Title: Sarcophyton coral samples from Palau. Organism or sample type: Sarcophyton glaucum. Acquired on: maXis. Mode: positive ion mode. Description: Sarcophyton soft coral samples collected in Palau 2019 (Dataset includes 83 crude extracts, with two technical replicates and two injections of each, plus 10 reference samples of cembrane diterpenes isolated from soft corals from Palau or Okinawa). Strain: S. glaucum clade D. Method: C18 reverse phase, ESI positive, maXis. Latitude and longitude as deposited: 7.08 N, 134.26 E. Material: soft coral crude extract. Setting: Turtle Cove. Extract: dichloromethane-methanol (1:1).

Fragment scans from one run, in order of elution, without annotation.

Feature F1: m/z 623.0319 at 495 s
289.932  59 | 331.943  77 | 351.952  64 | 353.946  48 | 393.965  135 | 413.970  93 | 415.964  93 | 455.983  141 | 475.990  174 | 477.985  337 | 540.005  793 | 541.007  97 | 558.015  303 | 623.032  1000

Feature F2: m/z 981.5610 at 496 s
137.075  9 | 184.050  17 | 197.112  9 | 305.217  12 | 339.178  11 | 341.201  21 | 343.211  9 | 345.201  9 | 355.176  13 | 373.195  8 | 428.368  8 | 447.276  9 | 451.283  9 | 451.315  9 | 646.239  9 | 659.425  9 | 665.424  23 | 679.324  61 | 680.346  27 | 705.347  29 | 731.374  13 | 818.606  10 | 819.498  14 | 901.528  14 | 979.615  19 | 981.562  1000

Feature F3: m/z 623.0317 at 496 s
289.931  60 | 290.916  40 | 329.948  38 | 331.945  87 | 349.955  35 | 351.950  77 | 353.947  35 | 393.963  193 | 395.958  37 | 413.970  114 | 415.967  101 | 455.984  149 | 457.980  46 | 475.989  170 | 477.985  304 | 478.982  34 | 540.004  821 | 541.004  89 | 558.014  276 | 623.032  1000

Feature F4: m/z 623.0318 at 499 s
289.932  47 | 331.945  98 | 351.951  80 | 393.964  164 | 413.969  94 | 415.964  121 | 455.984  142 | 457.976  55 | 475.989  138 | 477.985  302 | 540.004  777 | 541.007  96 | 558.015  248 | 623.032  1000

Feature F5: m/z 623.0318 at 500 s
289.931  45 | 291.927  36 | 331.944  99 | 351.950  66 | 353.945  39 | 393.963  163 | 413.971  78 | 415.966  96 | 455.981  95 | 457.976  40 | 475.991  151 | 477.986  250 | 478.984  35 | 540.004  711 | 541.008  74 | 558.015  220 | 559.014  35 | 623.032  1000

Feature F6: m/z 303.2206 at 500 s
93.042  863 | 95.058  390 | 105.042  397 | 107.059  795 | 119.060  927 | 121.075  689 | 123.092  322 | 131.062  597 | 133.078  771 | 135.093  587 | 143.062  590 | 145.078  967 | 147.094  531 | 149.075  446 | 151.089  345 | 157.079  434 | 159.095  1000 | 163.091  343 | 169.081  368 | 171.098  513 | 173.112  460 | 175.091  616 | 183.096  417 | 185.112  497 | 199.130  555 | 227.164  536 | 267.197  350 | 285.210  500

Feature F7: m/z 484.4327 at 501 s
84.999  470 | 86.001  31 | 95.058  28 | 97.073  14 | 128.119  16 | 144.079  85 | 145.080  18 | 154.990  15 | 162.092  16 | 425.357  148 | 426.362  32 | 441.268  14 | 484.433  1000

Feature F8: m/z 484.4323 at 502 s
84.999  542 | 95.058  21 | 97.073  21 | 144.080  114 | 167.120  20 | 184.871  24 | 323.323  25 | 425.358  109 | 426.363  51 | 481.262  21 | 481.354  22 | 482.259  17 | 484.433  1000

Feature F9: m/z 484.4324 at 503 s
84.999  683 | 86.001  25 | 144.078  63 | 184.055  28 | 184.870  32 | 326.209  23 | 425.356  147 | 426.360  47 | 484.432  1000

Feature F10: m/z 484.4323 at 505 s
83.055  23 | 84.999  720 | 95.059  36 | 144.080  85 | 305.311  28 | 323.318  24 | 341.330  27 | 425.361  120 | 426.359  55 | 481.359  22 | 481.556  26 | 484.433  1000

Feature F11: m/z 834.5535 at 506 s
85.072  94 | 99.089  68 | 104.080  128 | 113.107  90 | 132.076  92 | 155.157  67 | 169.176  57 | 183.192  112 | 184.053  302 | 253.277  120 | 305.199  592 | 306.202  105 | 309.305  218 | 332.287  172 | 333.291  80 | 392.235  135 | 393.238  57 | 425.291  62 | 512.329  79 | 631.531  1000 | 632.535  468 | 649.539  344 | 650.548  214 | 775.519  63 | 816.541  74 | 831.601  81 | 832.598  480 | 832.716  86

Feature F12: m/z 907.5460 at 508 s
104.081  15 | 133.079  7 | 184.054  13 | 207.982  5 | 313.259  13 | 314.266  9 | 339.181  10 | 390.021  7 | 587.542  7 | 651.294  17 | 652.299  10 | 659.363  57 | 660.364  19 | 661.358  5 | 745.480  13 | 851.558  12 | 903.692  7 | 904.692  9 | 904.750  6 | 905.604  5 | 905.777  7 | 907.545  1000

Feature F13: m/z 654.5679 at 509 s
84.998  118 | 95.056  37 | 107.058  25 | 109.075  35 | 131.060  25 | 135.058  24 | 144.078  31 | 157.027  33 | 161.110  40 | 199.131  32 | 237.203  24 | 239.221  31 | 241.144  38 | 257.138  28 | 257.231  33 | 313.167  25 | 337.170  26 | 338.174  59 | 339.185  82 | 339.243  144 | 340.248  34 | 341.201  78 | 342.205  31 | 355.178  62 | 357.196  35 | 371.176  33 | 652.546  39 | 654.568  1000

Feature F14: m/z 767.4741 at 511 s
184.054  1000 | 185.057  55 | 491.259  83 | 492.260  32 | 517.274  68 | 767.473  585

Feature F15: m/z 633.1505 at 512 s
119.058  16 | 147.092  16 | 174.115  18 | 177.068  19 | 177.146  21 | 223.047  37 | 225.026  30 | 231.118  17 | 287.223  23 | 299.048  20 | 313.171  21 | 321.176  46 | 331.180  22 | 355.059  19 | 355.177  101 | 356.063  31 | 356.177  25 | 357.056  61 | 358.060  16 | 428.360  27 | 487.476  16 | 504.470  16 | 505.479  19 | 630.398  17 | 630.447  26 | 631.411  37 | 631.446  33 | 633.150  1000

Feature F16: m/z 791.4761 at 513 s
146.959  36 | 184.054  1000 | 515.261  117 | 516.264  41 | 517.276  80 | 607.508  44 | 731.505  81 | 732.499  54 | 788.563  63 | 789.513  37 | 791.474  669

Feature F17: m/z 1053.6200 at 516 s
333.232  1000 | 334.237  235 | 495.292  233 | 496.296  68

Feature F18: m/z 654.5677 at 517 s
84.999  106 | 133.078  23 | 137.110  26 | 144.079  42 | 149.074  22 | 171.095  23 | 219.192  27 | 239.219  25 | 248.186  44 | 262.241  25 | 339.183  29 | 339.243  151 | 340.246  32 | 341.192  25 | 343.216  30 | 355.177  52 | 356.186  43 | 371.172  41 | 383.181  45 | 498.463  20 | 516.471  31 | 531.307  41 | 534.479  25 | 637.413  29 | 651.413  28 | 652.469  28 | 652.551  24 | 654.567  1000

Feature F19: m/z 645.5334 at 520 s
135.093  70 | 256.250  66 | 262.240  318 | 263.238  69 | 264.254  743 | 265.259  146 | 280.251  377 | 325.206  98 | 327.221  149 | 339.182  81 | 341.200  128 | 343.214  141 | 357.195  140 | 359.209  92 | 500.480  493 | 501.486  205 | 502.495  831 | 503.499  339 | 518.491  530 | 519.497  110 | 520.504  794 | 521.507  328 | 522.522  594 | 523.522  141 | 524.531  70 | 642.532  136 | 643.435  1000 | 643.538  85

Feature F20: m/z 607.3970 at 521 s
105.042  50 | 119.060  46 | 121.076  51 | 131.060  34 | 133.078  33 | 135.091  39 | 145.078  46 | 147.095  62 | 149.111  38 | 157.080  32 | 159.095  49 | 161.112  74 | 171.096  47 | 173.112  54 | 175.127  48 | 199.131  40 | 213.147  38 | 241.180  63 | 259.192  56 | 333.233  129 | 355.179  1000 | 356.183  253 | 357.184  32 | 591.443  34 | 607.400  69

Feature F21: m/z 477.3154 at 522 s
85.073  32 | 125.035  207 | 126.041  36 | 135.022  69 | 135.095  41 | 137.033  32 | 153.033  479 | 154.038  45 | 165.069  471 | 166.074  106 | 167.121  33 | 171.044  346 | 184.053  107 | 205.106  44 | 253.046  33 | 297.951  31 | 305.160  80 | 307.104  33 | 363.157  40 | 365.185  254 | 378.301  33 | 417.293  97 | 418.289  60 | 475.308  95 | 475.353  38 | 475.400  44 | 477.314  1000

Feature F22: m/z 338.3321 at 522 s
69.038  290 | 81.040  315 | 83.056  812 | 93.041  346 | 95.058  720 | 97.037  371 | 97.073  842 | 100.048  588 | 107.059  541 | 109.075  442 | 111.054  552 | 111.090  260 | 114.064  351 | 121.077  644 | 123.093  232 | 125.070  230 | 128.083  301 | 135.093  779 | 139.088  265 | 142.099  253 | 149.110  523 | 163.127  269 | 167.123  213 | 191.159  222 | 296.318  277 | 303.292  420 | 321.302  243 | 338.332  1000

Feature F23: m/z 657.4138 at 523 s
84.998  115 | 237.207  31 | 262.239  147 | 263.239  31 | 325.203  35 | 339.186  32 | 339.244  110 | 341.198  36 | 355.179  1000 | 356.183  277 | 357.188  40 | 516.474  185 | 517.485  63 | 534.486  188 | 535.488  78 | 639.424  33 | 654.568  684 | 655.415  48 | 655.569  396

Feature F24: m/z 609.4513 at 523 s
84.999  231 | 95.057  115 | 121.077  103 | 133.078  98 | 135.094  117 | 144.079  146 | 145.079  104 | 147.095  200 | 149.110  194 | 151.125  155 | 159.096  140 | 165.141  115 | 173.110  121 | 175.129  116 | 183.097  111 | 187.127  102 | 259.187  105 | 285.205  98 | 293.193  102 | 295.180  161 | 307.214  166 | 333.235  185 | 354.263  145 | 355.062  198 | 355.178  1000 | 356.182  254 | 607.412  109 | 609.451  474

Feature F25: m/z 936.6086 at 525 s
184.054  10 | 319.092  7 | 566.550  7 | 567.551  6 | 681.582  10 | 793.488  10 | 794.499  6 | 934.793  5 | 936.608  1000

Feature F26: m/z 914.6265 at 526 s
81.040  190 | 104.079  292 | 179.159  252 | 184.053  140 | 245.212  139 | 257.213  986 | 258.217  273 | 274.239  554 | 275.225  363 | 280.251  1000 | 281.254  266 | 292.252  218 | 376.312  543 | 394.323  646 | 510.390  171 | 536.480  355 | 554.490  952 | 555.495  412 | 556.505  251 | 572.502  916 | 573.510  343 | 734.557  317 | 735.565  184 | 896.618  234 | 897.620  189 | 910.715  625 | 911.723  806 | 912.725  374

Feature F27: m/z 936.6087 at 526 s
184.055  37 | 207.983  18 | 283.008  33 | 309.210  19 | 321.302  27 | 325.206  25 | 337.161  24 | 341.297  41 | 361.260  18 | 368.040  19 | 566.552  63 | 567.550  38 | 623.407  32 | 679.470  21 | 681.585  79 | 682.593  18 | 766.582  26 | 768.588  16 | 769.585  18 | 793.509  17 | 794.487  25 | 798.548  36 | 873.531  17 | 874.635  24 | 879.601  36 | 933.609  42 | 934.559  26 | 936.606  1000

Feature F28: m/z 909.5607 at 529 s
104.081  18 | 132.078  7 | 184.055  7 | 313.264  9 | 653.318  19 | 654.313  8 | 659.360  56 | 660.366  17 | 661.368  6 | 747.506  8 | 748.517  5 | 851.556  10 | 909.560  1000

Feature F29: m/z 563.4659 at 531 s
93.041  55 | 107.058  49 | 109.073  72 | 119.062  33 | 121.076  60 | 135.094  161 | 137.110  38 | 147.095  39 | 149.110  78 | 173.112  49 | 205.179  44 | 215.164  198 | 233.174  176 | 234.178  31 | 239.223  52 | 257.232  39 | 282.263  46 | 307.214  167 | 308.219  44 | 310.301  108 | 313.263  1000 | 314.265  183 | 315.266  41 | 325.209  32

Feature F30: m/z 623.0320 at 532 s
289.931  48 | 290.915  45 | 329.948  36 | 331.945  90 | 351.951  50 | 393.964  148 | 413.971  97 | 415.966  89 | 455.982  144 | 475.990  172 | 477.984  292 | 540.004  819 | 541.006  66 | 558.015  249 | 623.032  1000
